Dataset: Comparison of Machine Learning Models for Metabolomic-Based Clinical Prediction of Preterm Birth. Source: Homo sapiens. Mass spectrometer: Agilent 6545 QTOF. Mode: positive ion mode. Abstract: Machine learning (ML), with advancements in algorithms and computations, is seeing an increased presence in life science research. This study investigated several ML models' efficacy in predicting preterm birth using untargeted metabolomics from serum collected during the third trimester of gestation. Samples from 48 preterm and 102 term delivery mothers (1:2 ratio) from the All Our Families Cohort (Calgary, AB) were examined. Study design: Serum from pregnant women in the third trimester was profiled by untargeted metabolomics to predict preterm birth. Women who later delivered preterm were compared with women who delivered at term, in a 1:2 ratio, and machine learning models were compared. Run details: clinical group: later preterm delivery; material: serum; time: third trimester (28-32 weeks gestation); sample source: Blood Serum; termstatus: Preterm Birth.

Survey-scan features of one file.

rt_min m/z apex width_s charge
3.61 201.110 4.2e4 8 1
3.62 199.094 1.4e4 4 1
3.62 181.084 1.3e4 4 -
3.62 545.294 6.4e3 5 1
3.62 239.089 5.7e3 4 1
3.66 136.074 8.5e4 3 1
3.67 114.092 2.7e5 3 1
3.67 379.193 3.2e4 3 1
3.67 102.092 7.6e3 3 -
3.69 277.153 1.1e5 3 1
3.69 255.170 7.5e3 3 -
3.70 256.191 1.0e4 3 1
3.70 195.099 1.4e4 3 1
3.71 213.110 7.3e3 4 1
3.71 305.157 7.2e4 3 1
3.72 231.121 1.9e4 3 1
3.72 122.044 5.5e3 5 -
3.72 131.050 5.2e3 5 -
3.73 141.091 1.6e5 3 1
3.73 101.531 2.0e4 4 -
3.73 142.054 7.5e3 3 -
3.73 163.073 6.1e3 4 1
3.73 123.081 2.6e4 3 1
3.73 95.086 2.6e4 3 1
3.73 225.044 9.3e3 3 1
3.73 180.578 7.5e3 3 -
3.73 230.107 7.2e3 2 2
3.74 227.089 6.0e4 3 1
3.76 374.205 4.4e4 3 1
3.77 159.113 1.0e4 3 1
3.77 261.121 5.5e4 3 1
3.78 319.136 1.5e4 3 1
3.78 225.110 1.3e4 11 1
3.78 233.126 5.0e3 3 1
3.81 545.294 1.1e4 7 1
3.81 430.230 9.7e3 13 1
3.82 179.068 1.4e4 4 1
3.83 130.159 6.1e4 3 1
3.83 271.115 5.7e3 5 -
3.83 229.104 5.4e3 4 -
3.84 211.095 9.4e4 3 1
3.84 239.089 1.2e4 4 1
3.85 527.284 7.1e4 9 1
3.85 294.133 6.0e3 5 -
3.85 333.115 5.9e3 3 1
3.85 181.084 5.2e3 6 -
3.85 209.079 1.7e4 3 1
3.86 275.146 1.4e4 4 1
3.87 202.180 6.1e4 3 1
3.89 193.048 1.1e4 4 1
3.89 171.065 5.1e3 4 1
3.89 212.129 3.4e4 4 1
3.89 253.155 1.2e4 3 1
3.92 201.110 5.1e4 3 1
3.92 316.212 2.0e5 3 1
3.92 246.170 6.9e3 3 1
3.93 225.160 1.2e4 4 1
3.93 125.060 1.0e4 3 1
3.93 374.204 9.1e3 3 1
3.93 171.113 6.0e3 4 1
3.94 234.111 3.4e5 6 1
3.95 344.228 2.2e4 3 1
3.95 349.184 1.8e5 3 1
3.95 122.060 6.9e4 3 1
3.95 239.126 5.6e4 3 1
3.95 277.152 2.5e4 3 1
3.95 123.081 6.1e3 4 -
3.96 263.074 7.3e3 3 1
3.96 192.064 6.0e3 3 -
3.97 291.168 6.8e3 3 1
3.98 261.121 5.0e4 3 1
3.98 223.094 2.7e4 8 1
3.98 217.098 1.8e4 3 1
3.98 515.283 7.5e3 6 1
3.98 144.081 6.5e3 3 1
4.01 656.362 1.2e4 11 1
4.02 363.162 4.3e4 3 1
4.02 239.089 6.1e3 3 1
4.03 154.123 2.1e4 3 1
4.03 245.136 1.6e4 7 1
4.03 197.079 5.2e4 3 1
4.03 156.081 1.4e4 4 -
4.04 275.146 2.2e4 3 1
4.05 167.068 7.9e3 3 1
4.05 272.186 1.4e5 3 1
4.05 639.355 1.4e4 11 -
4.06 485.273 4.7e4 3 1
4.07 195.100 4.8e4 3 -
4.07 242.175 1.3e4 3 1
4.07 541.299 9.9e3 17 1
4.07 638.352 5.8e4 11 -
4.08 182.079 1.9e4 5 -
4.08 366.238 7.2e3 3 -
4.09 388.221 1.0e5 3 1
4.09 377.141 1.9e4 3 1
4.10 213.110 2.2e5 5 1
4.10 209.079 1.4e4 3 1
4.11 171.100 1.8e4 5 1
4.11 319.172 6.6e3 3 1
4.11 317.207 2.1e4 3 1
4.11 613.267 1.6e4 3 1
4.12 265.122 4.3e4 3 1
4.12 264.125 7.2e3 3 -
4.14 393.210 4.0e5 3 1
4.14 371.227 6.9e3 3 1
4.15 388.253 9.1e4 3 1
4.16 344.194 5.0e3 7 -
4.16 245.186 2.2e4 3 1
4.17 388.221 2.1e5 3 1
4.17 366.238 1.5e4 3 1
4.18 213.073 1.0e4 3 1
4.18 627.246 7.7e3 3 1
4.18 767.430 8.3e3 14 1
4.22 215.126 8.9e5 6 1
4.22 407.189 7.9e4 3 1
4.22 193.144 6.5e3 5 1
4.22 429.170 5.3e3 3 1
4.22 402.234 1.7e4 4 1
4.23 596.341 2.5e4 4 1
4.23 239.126 7.9e4 3 1
4.24 749.420 4.0e4 13 1
4.25 277.096 2.1e4 6 1
4.25 116.049 7.2e3 6 -
4.26 657.293 7.3e3 3 1
4.27 652.367 8.6e3 16 1
4.28 223.144 6.5e3 3 1
4.29 319.173 6.3e4 3 1
4.29 289.162 1.4e4 4 1
4.29 421.168 1.8e4 3 1
4.31 234.110 1.5e4 3 1
4.31 237.110 5.3e4 4 1
4.32 596.341 3.3e4 4 1
4.32 437.236 4.9e5 3 1
4.32 432.281 1.1e5 3 1
4.32 415.253 8.4e3 3 1
4.33 174.068 6.0e3 3 -
4.34 156.081 1.6e4 4 1
4.34 861.491 1.0e4 11 -
4.35 251.126 2.0e4 3 1
4.36 860.488 2.8e4 11 -
4.36 878.498 7.0e3 11 1
4.37 196.095 6.0e3 4 1
4.38 763.435 6.9e3 16 1
4.38 166.123 1.1e4 3 1
4.39 451.215 1.1e5 3 1
4.39 446.259 1.8e4 3 1
4.39 473.196 8.6e3 3 1
4.40 499.289 1.2e5 9 1
4.42 402.236 8.3e3 4 1
4.42 252.066 7.1e3 3 1
4.43 223.094 1.2e4 4 1
4.43 111.117 5.5e3 3 1
4.44 971.556 1.4e4 11 1
4.44 253.105 9.8e3 7 1
4.45 707.410 2.4e4 6 1
4.47 455.262 5.5e3 5 1
4.47 481.263 6.9e5 3 1
4.47 476.307 1.8e5 3 1
4.47 465.194 1.7e4 3 1
4.47 459.280 1.3e4 3 1
4.47 241.104 9.3e3 5 1
4.49 174.128 6.5e3 7 -
4.49 245.136 2.9e4 3 1
4.50 363.199 8.0e4 3 1
4.50 358.243 2.2e4 3 1
4.50 197.079 3.8e4 3 1
4.51 279.171 7.8e4 3 1
4.51 333.188 1.1e4 5 1
4.52 818.477 1.5e4 7 1
4.53 229.105 7.2e3 3 1
4.54 199.095 4.0e4 6 1
4.54 495.241 1.4e5 3 1
4.54 517.222 1.4e4 3 1
4.54 513.304 8.3e3 10 1
4.55 490.285 2.2e4 3 1
4.56 235.094 6.1e4 5 1
4.58 610.358 1.7e5 4 1
4.58 588.374 6.9e3 3 1
4.58 211.094 6.8e3 3 -
4.59 239.126 2.0e4 4 1
4.59 257.136 5.8e3 3 -
4.60 929.545 5.3e3 12 1
4.60 525.289 7.3e5 3 1
4.60 520.333 1.8e5 3 1
4.60 503.305 1.3e4 3 1
4.60 259.151 1.1e4 10 1
4.61 593.275 5.3e3 3 1
4.63 177.101 1.1e6 4 1
4.63 155.118 1.5e5 4 1
4.63 331.210 3.4e4 3 1
4.63 509.220 9.9e3 4 1
4.63 128.107 8.0e3 4 1
4.63 117.549 5.9e3 4 -
4.63 239.089 6.5e3 4 1
4.64 225.073 5.7e3 4 1
4.65 255.120 8.0e3 4 1
4.66 195.099 6.4e3 4 -
4.67 407.225 6.9e4 3 1
4.67 402.269 1.9e4 3 1
4.68 539.268 1.3e5 3 1
